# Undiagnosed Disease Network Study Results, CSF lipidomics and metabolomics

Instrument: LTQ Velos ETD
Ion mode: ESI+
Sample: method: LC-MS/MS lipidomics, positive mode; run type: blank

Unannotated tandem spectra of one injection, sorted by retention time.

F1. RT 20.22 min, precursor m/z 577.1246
221.105 = 854
239.117 = 103
265.298 = 27
267.045 = 35
281.021 = 383
285.009 = 22
295.270 = 36
297.229 = 27
298.998 = 103
305.288 = 24
341.061 = 30
355.002 = 999
355.851 = 21
363.208 = 22
415.055 = 427
441.129 = 46
446.250 = 23
447.309 = 24
474.404 = 39
489.025 = 381
499.391 = 26
502.281 = 28
517.467 = 43
519.266 = 35
536.315 = 21
541.566 = 43
557.105 = 24
558.718 = 121
559.518 = 141
560.294 = 79

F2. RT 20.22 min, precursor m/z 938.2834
146.054 = 52
149.044 = 173
219.823 = 51
221.083 = 137
223.064 = 156
225.043 = 133
230.830 = 59
237.079 = 825
266.998 = 250
275.279 = 64
281.051 = 361
285.009 = 401
299.061 = 283
314.253 = 45
341.017 = 562
355.069 = 999
359.028 = 374
421.152 = 52
427.485 = 50
429.090 = 121
447.358 = 54
706.821 = 52

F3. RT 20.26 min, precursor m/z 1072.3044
266.935 = 49
268.082 = 33
268.965 = 41
281.016 = 225
282.097 = 44
285.083 = 28
295.061 = 25
299.184 = 62
325.110 = 43
341.031 = 97
342.042 = 92
355.070 = 722
356.120 = 396
359.110 = 38
371.158 = 158
372.125 = 28
415.098 = 68
428.999 = 433
429.998 = 332
445.043 = 239
446.240 = 90
503.096 = 341
504.145 = 350
519.095 = 31
520.022 = 51
577.135 = 48
578.096 = 60
726.250 = 26
799.389 = 66
800.269 = 62
815.190 = 32
816.114 = 79
1023.714 = 21
1036.603 = 104
1037.430 = 246
1038.235 = 999

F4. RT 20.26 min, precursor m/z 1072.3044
250.937 = 46
264.974 = 42
267.084 = 114
280.976 = 293
284.975 = 72
294.992 = 23
297.029 = 31
298.903 = 95
325.064 = 92
340.975 = 244
354.983 = 999
358.884 = 55
371.080 = 160
415.027 = 57
428.993 = 634
444.997 = 217
501.737 = 44
503.068 = 590
519.110 = 90
577.065 = 134
799.123 = 21
1021.102 = 70
1021.752 = 24
1035.352 = 106
1036.508 = 324
1037.140 = 867

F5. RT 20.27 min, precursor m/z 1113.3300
337.077 = 570
445.420 = 222
488.822 = 465
579.793 = 223
709.607 = 591
721.669 = 400
785.600 = 453
796.516 = 288
822.512 = 349
875.345 = 320
974.855 = 861
999.021 = 436
1022.763 = 146
1028.339 = 194
1052.655 = 524
1053.731 = 505
1055.464 = 393
1068.903 = 386
1069.930 = 999
1071.779 = 350
1074.851 = 224
1075.817 = 240
1077.699 = 465
1095.295 = 319
1109.466 = 593

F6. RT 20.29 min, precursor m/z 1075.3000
249.031 = 53
268.005 = 63
280.986 = 187
282.064 = 95
283.004 = 215
285.924 = 59
300.248 = 108
325.999 = 100
326.969 = 82
355.150 = 519
356.027 = 246
357.087 = 353
357.996 = 95
371.081 = 101
372.082 = 60
373.126 = 95
416.261 = 78
429.475 = 163
430.215 = 263
431.045 = 150
432.117 = 147
447.134 = 173
447.989 = 73
503.066 = 357
504.025 = 210
505.048 = 176
506.021 = 101
521.261 = 74
577.185 = 111
578.180 = 96
580.002 = 67
802.120 = 77
1024.458 = 87
1038.766 = 145
1039.555 = 196
1040.243 = 999

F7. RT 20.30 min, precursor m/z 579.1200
163.020 = 272
221.017 = 646
222.129 = 98
223.156 = 625
281.128 = 204
282.192 = 168
283.050 = 141
294.364 = 100
295.353 = 93
301.094 = 598
313.334 = 73
347.772 = 114
348.401 = 68
355.128 = 327
356.177 = 312
357.125 = 499
385.247 = 101
405.170 = 147
415.270 = 130
417.040 = 999
423.137 = 82
464.324 = 87
489.025 = 129
490.305 = 80
491.073 = 350
492.264 = 98
495.336 = 92
508.177 = 112
518.948 = 175
521.489 = 152
543.415 = 125
553.924 = 103
559.673 = 71
560.486 = 418
561.512 = 214
570.945 = 104

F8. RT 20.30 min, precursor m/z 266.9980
145.104 = 9
250.967 = 23
266.999 = 999

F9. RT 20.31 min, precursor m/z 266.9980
73.066 = 22
109.119 = 143
122.075 = 133
123.156 = 73
127.095 = 91
128.079 = 45
138.930 = 26
145.003 = 29
161.120 = 55
163.191 = 68
164.156 = 26
169.125 = 240
176.200 = 85
177.156 = 70
191.111 = 26
193.190 = 35
205.090 = 96
207.165 = 142
208.953 = 246
218.986 = 53
249.240 = 999
250.301 = 87
251.074 = 102
255.038 = 99

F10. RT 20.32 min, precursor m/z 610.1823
147.065 = 44
149.045 = 141
221.084 = 320
239.095 = 98
266.999 = 115
281.051 = 205
285.009 = 196
299.061 = 143
326.966 = 26
344.977 = 34
355.069 = 999
400.984 = 160
415.036 = 113
418.995 = 42
489.056 = 30

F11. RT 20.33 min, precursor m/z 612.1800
147.065 = 85
149.045 = 214
150.044 = 22
151.041 = 43
221.084 = 397
222.085 = 90
223.080 = 159
225.044 = 31
239.095 = 106
240.094 = 29
241.092 = 52
266.998 = 116
267.999 = 39
268.996 = 78
281.051 = 204
282.051 = 76
283.048 = 141
285.009 = 159
286.009 = 80
287.006 = 124
299.061 = 126
300.062 = 59
301.058 = 99
344.972 = 20
346.975 = 30
355.069 = 691
356.070 = 350
357.067 = 999
400.986 = 55
401.983 = 58
402.982 = 233
415.033 = 40
416.035 = 39
417.035 = 113
420.991 = 52
491.052 = 47

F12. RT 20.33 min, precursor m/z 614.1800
147.065 = 56
149.045 = 185
151.041 = 105
167.055 = 43
221.084 = 222
222.084 = 127
223.080 = 304
224.082 = 52
239.094 = 43
241.092 = 80
267.998 = 54
268.995 = 119
269.997 = 43
281.050 = 79
283.047 = 210
284.048 = 49
285.009 = 68
285.046 = 47
286.010 = 84
287.006 = 188
288.005 = 55
289.002 = 54
299.062 = 44
301.059 = 130
303.056 = 38
355.069 = 187
356.069 = 235
357.066 = 999
358.067 = 483
359.064 = 569
402.981 = 123
403.981 = 75
404.978 = 143
417.033 = 96
418.034 = 46
419.032 = 113

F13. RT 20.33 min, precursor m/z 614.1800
221.176 = 30
223.164 = 39
269.013 = 28
282.919 = 79
284.052 = 20
355.102 = 179
356.095 = 298
357.088 = 999
358.083 = 498
359.103 = 716
372.172 = 23
373.188 = 57
374.074 = 29
375.057 = 55
581.106 = 91
597.075 = 75

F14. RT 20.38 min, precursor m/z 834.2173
355.066 = 24
356.931 = 48
429.031 = 33
503.185 = 22
691.343 = 27
711.018 = 78
726.402 = 27
727.202 = 109
743.251 = 23
749.654 = 32
760.511 = 21
774.516 = 25
784.941 = 96
798.437 = 22
799.168 = 219
801.036 = 62
815.153 = 29
816.192 = 267
817.189 = 999

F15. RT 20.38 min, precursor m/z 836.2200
491.435 = 28
578.945 = 33
699.066 = 56
712.131 = 31
713.170 = 98
719.918 = 22
727.180 = 62
729.014 = 146
748.595 = 37
751.495 = 59
775.833 = 36
776.665 = 22
778.303 = 55
787.088 = 108
801.179 = 270
803.006 = 25
817.541 = 96
818.991 = 999
819.819 = 60

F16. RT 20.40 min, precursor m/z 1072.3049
249.088 = 20
267.052 = 74
280.955 = 158
283.283 = 22
285.059 = 61
299.126 = 85
325.135 = 51
327.055 = 43
341.055 = 173
355.051 = 391
356.150 = 50
371.103 = 109
429.054 = 301
434.529 = 23
445.149 = 161
503.057 = 335
519.155 = 54
544.454 = 38
576.998 = 100
592.190 = 26
733.726 = 22
739.567 = 23
759.776 = 28
799.130 = 42
810.827 = 21
815.281 = 42
839.609 = 35
902.636 = 29
943.728 = 36
1020.585 = 25
1021.330 = 35
1025.686 = 20
1035.427 = 26
1037.010 = 999
1037.697 = 25
1053.875 = 25

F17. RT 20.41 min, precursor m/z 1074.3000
240.878 = 54
246.934 = 58
269.013 = 34
281.047 = 66
282.298 = 85
300.273 = 41
325.031 = 70
326.867 = 92
341.064 = 192
342.038 = 41
354.922 = 406
355.994 = 355
356.988 = 99
363.794 = 39
371.103 = 170
373.086 = 75
429.041 = 300
430.098 = 189
431.123 = 238
446.229 = 44
447.023 = 63
503.007 = 194
504.144 = 125
505.056 = 157
635.494 = 65
799.909 = 43
801.084 = 103
942.609 = 32
959.918 = 61
974.992 = 61
984.775 = 49
989.216 = 71
1013.905 = 52
1037.128 = 112
1038.223 = 184
1039.214 = 999

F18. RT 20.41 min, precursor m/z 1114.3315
658.172 = 342
773.368 = 386
803.600 = 387
839.247 = 999
855.776 = 507
859.431 = 584
872.712 = 296
890.389 = 162
919.194 = 99
925.677 = 348
945.593 = 189
947.546 = 153
950.971 = 46
953.030 = 60
983.934 = 111
991.998 = 57
1001.810 = 324
1029.951 = 154
1030.769 = 144
1034.753 = 261
1055.242 = 664
1057.187 = 112
1057.978 = 399
1080.009 = 178
1097.187 = 336

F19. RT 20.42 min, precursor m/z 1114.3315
373.097 = 294
503.361 = 162
562.068 = 469
692.360 = 72
757.667 = 147
765.359 = 328
782.470 = 274
784.280 = 306
797.707 = 204
803.774 = 262
838.713 = 100
841.697 = 714
861.841 = 180
882.337 = 206
886.648 = 180
890.759 = 422
906.144 = 197
937.862 = 656
964.920 = 113
972.512 = 742
974.458 = 138
996.095 = 107
1029.293 = 763
1032.972 = 175
1044.035 = 598
1054.462 = 639
1056.275 = 132
1075.787 = 600
1076.794 = 999
1085.680 = 132
1095.950 = 325
1096.723 = 405

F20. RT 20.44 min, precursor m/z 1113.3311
266.986 = 307
306.231 = 264
467.223 = 310
518.140 = 224
611.619 = 442
686.595 = 313
721.690 = 675
725.725 = 276
750.209 = 203
779.407 = 403
781.576 = 358
798.051 = 419
859.647 = 503
877.748 = 414
940.890 = 262
954.576 = 364
977.275 = 593
981.084 = 414
995.702 = 515
1008.960 = 307
1010.638 = 219
1023.769 = 268
1025.874 = 377
1027.827 = 421
1028.758 = 412
1051.175 = 917
1053.487 = 999
1074.621 = 404
1075.683 = 706
1077.603 = 702
1084.457 = 305
1094.582 = 582
1095.341 = 908
1095.996 = 754
1097.749 = 826
1104.805 = 204

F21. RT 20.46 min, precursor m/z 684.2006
124.949 = 28
132.008 = 32
147.065 = 290
149.045 = 832
167.054 = 62
207.032 = 101
221.084 = 999
225.042 = 266
239.095 = 224
266.999 = 108
281.051 = 212
285.010 = 164
299.062 = 122
341.017 = 364
352.034 = 36
355.069 = 279
359.028 = 296
365.057 = 36
371.167 = 38
400.983 = 661
418.995 = 198
429.086 = 46
458.976 = 43
475.002 = 464
512.371 = 36
569.401 = 193
595.941 = 31

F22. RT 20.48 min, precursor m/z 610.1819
147.065 = 53
149.045 = 143
221.084 = 325
225.043 = 21
239.095 = 87
266.999 = 116
281.051 = 216
285.009 = 195
299.061 = 123
326.965 = 26
344.976 = 34
355.069 = 999
400.984 = 151
415.036 = 105
418.994 = 44
489.055 = 27

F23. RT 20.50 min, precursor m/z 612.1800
147.065 = 61
149.045 = 231
150.045 = 29
151.041 = 43
221.084 = 299
222.084 = 69
223.081 = 144
239.095 = 76
241.092 = 56
266.998 = 112
267.999 = 37
268.996 = 87
281.051 = 164
282.051 = 63
283.048 = 132
285.009 = 154
286.010 = 46
287.006 = 134
299.060 = 97
300.061 = 45
301.059 = 95
327.967 = 21
328.963 = 33
346.976 = 28
355.069 = 659
356.070 = 377
357.067 = 999
400.984 = 48
401.983 = 55
402.981 = 171
415.035 = 39
416.034 = 35
417.035 = 146
419.992 = 22
420.994 = 40
491.052 = 28

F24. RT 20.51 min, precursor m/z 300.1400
84.117 = 69
108.014 = 79
114.104 = 101
123.128 = 65
129.110 = 33
135.089 = 25
139.047 = 125
164.894 = 59
200.257 = 32
207.061 = 28
211.261 = 55
219.214 = 24
223.035 = 163
226.832 = 65
243.240 = 126
245.190 = 148
253.236 = 33
255.959 = 116
256.978 = 56
258.132 = 326
264.276 = 36
265.077 = 72
271.248 = 117
282.198 = 999
283.068 = 584
283.946 = 81

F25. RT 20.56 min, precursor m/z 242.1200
87.990 = 32
109.065 = 33
111.121 = 34
114.000 = 66
124.035 = 58
128.139 = 24
135.011 = 25
139.178 = 54
141.070 = 80
150.994 = 24
154.049 = 129
160.002 = 36
164.163 = 94
165.175 = 43
167.081 = 107
168.131 = 47
169.025 = 103
178.172 = 59
179.142 = 24
180.936 = 36
182.191 = 701
183.147 = 136
184.194 = 58
194.162 = 67
196.187 = 97
198.059 = 54
200.024 = 151
207.257 = 46
214.128 = 65
224.134 = 999
225.192 = 444

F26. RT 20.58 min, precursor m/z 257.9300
107.025 = 50
110.861 = 54
116.963 = 52
123.020 = 56
124.154 = 55
125.155 = 64
128.044 = 60
130.148 = 41
137.103 = 68
147.032 = 60
157.088 = 51
158.119 = 39
165.174 = 60
167.094 = 43
168.136 = 88
169.161 = 150
176.941 = 126
181.179 = 73
183.154 = 110
186.175 = 42
196.087 = 44
198.097 = 136
199.165 = 184
208.886 = 58
212.220 = 59
213.238 = 71
216.166 = 109
221.964 = 57
223.133 = 367
224.158 = 108
225.043 = 52
228.233 = 57
230.218 = 63
239.204 = 128
240.219 = 519
241.204 = 999

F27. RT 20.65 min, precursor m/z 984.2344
418.106 = 149
431.149 = 180
539.520 = 173
624.156 = 126
711.525 = 154
732.610 = 258
755.890 = 184
767.483 = 297
769.793 = 184
777.670 = 141
803.304 = 148
834.748 = 153
837.583 = 204
848.297 = 267
852.105 = 136
853.812 = 298
877.702 = 139
881.488 = 126
882.902 = 129
884.088 = 124
885.830 = 146
895.792 = 331
899.004 = 698
899.738 = 169
910.810 = 259
922.090 = 237
923.836 = 175
924.893 = 250
938.843 = 233
939.891 = 288
947.866 = 266
948.894 = 234
954.426 = 255
966.000 = 999
966.792 = 628
968.010 = 190

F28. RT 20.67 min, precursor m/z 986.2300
595.947 = 124
698.870 = 161
709.412 = 152
741.678 = 154
759.061 = 128
775.640 = 134
778.057 = 384
802.876 = 130
813.741 = 163
817.775 = 159
830.050 = 206
837.635 = 441
846.030 = 164
855.794 = 177
868.820 = 140
870.588 = 124
871.772 = 244
874.132 = 194
883.992 = 132
896.836 = 141
897.790 = 130
898.924 = 277
901.293 = 990
923.856 = 260
926.215 = 653
927.023 = 439
928.931 = 178
939.875 = 703
940.756 = 387
943.696 = 125
951.812 = 119
953.861 = 119
955.168 = 317
967.786 = 999
968.908 = 929
969.862 = 220

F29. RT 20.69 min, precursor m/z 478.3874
123.033 = 85
249.132 = 63
261.144 = 58
263.174 = 66
297.214 = 178
330.189 = 74
334.369 = 94
343.069 = 178
347.208 = 126
348.036 = 63
349.155 = 298
352.139 = 69
356.979 = 121
384.230 = 59
391.156 = 143
391.906 = 64
392.926 = 67
393.886 = 101
397.093 = 124
403.299 = 68
404.234 = 105
405.172 = 145
415.256 = 77
417.370 = 63
418.306 = 237
419.177 = 391
420.218 = 211
421.291 = 151
434.401 = 69
442.283 = 76
443.229 = 80
450.420 = 90
460.215 = 999
461.158 = 531
462.170 = 112
468.972 = 59

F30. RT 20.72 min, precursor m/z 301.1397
108.925 = 25
113.060 = 21
123.012 = 20
164.863 = 53
177.153 = 32
188.997 = 22
199.089 = 24
213.127 = 144
222.849 = 26
240.271 = 999
241.017 = 247
242.099 = 31
243.023 = 23
245.180 = 166
255.203 = 99
256.268 = 48
269.218 = 148
275.036 = 26
283.192 = 229
284.287 = 30
